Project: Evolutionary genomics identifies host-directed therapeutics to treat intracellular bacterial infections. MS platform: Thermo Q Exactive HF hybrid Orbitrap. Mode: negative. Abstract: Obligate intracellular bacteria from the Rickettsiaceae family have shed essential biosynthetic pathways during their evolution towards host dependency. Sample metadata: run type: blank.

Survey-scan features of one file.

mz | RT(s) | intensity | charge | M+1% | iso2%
307.0775 | 694 | 8.1e4 | - | - | -
383.1434 | 694 | 8.1e4 | - | - | -
1091.8537 | 694 | 7.8e4 | - | - | -
377.2872 | 694 | 7.7e4 | - | - | -
509.3743 | 694 | 6.8e4 | - | - | -
682.5716 | 695 | 1.2e5 | - | - | -
436.3101 | 695 | 6.7e4 | - | - | -
1033.6897 | 696 | 1.5e5 | - | - | -
274.1813 | 696 | 7.2e4 | - | - | -
408.1906 | 696 | 6.8e4 | - | - | -
663.5205 | 696 | 6.8e4 | - | - | -
381.2315 | 696 | 7.3e4 | - | - | -
391.2590 | 696 | 8.5e4 | - | - | -
920.6058 | 696 | 7.4e4 | - | - | -
795.5963 | 696 | 6.9e4 | - | - | -
939.7055 | 697 | 1.1e5 | - | - | -
873.6115 | 697 | 7.0e4 | - | - | -
873.7044 | 697 | 8.8e4 | - | - | -
988.7933 | 697 | 8.3e4 | - | - | -
447.2717 | 697 | 7.4e4 | - | - | -
489.1906 | 697 | 8.5e4 | - | - | -
369.1272 | 697 | 7.7e4 | - | - | -
221.0038 | 697 | 6.9e4 | - | - | -
700.4148 | 698 | 6.9e4 | - | - | -
1035.6904 | 699 | 7.8e4 | - | - | -
351.1343 | 699 | 8.0e4 | - | - | -
535.3865 | 699 | 7.3e4 | - | - | -
295.2641 | 699 | 7.9e4 | - | - | -
583.3530 | 700 | 7.8e4 | - | - | -
630.3691 | 700 | 7.1e4 | - | - | -
806.6272 | 700 | 6.9e4 | - | - | -
942.7841 | 700 | 6.9e4 | - | - | -
662.5379 | 700 | 7.5e4 | - | - | -
1075.8507 | 700 | 6.9e4 | - | - | -
909.6835 | 701 | 1.1e5 | 1 | 82 | -
621.4740 | 701 | 7.0e4 | - | - | -
921.7141 | 701 | 7.5e4 | - | - | -
957.7384 | 701 | 1.2e5 | - | - | -
536.3958 | 703 | 8.2e4 | - | - | -
361.9695 | 703 | 7.5e4 | - | - | -
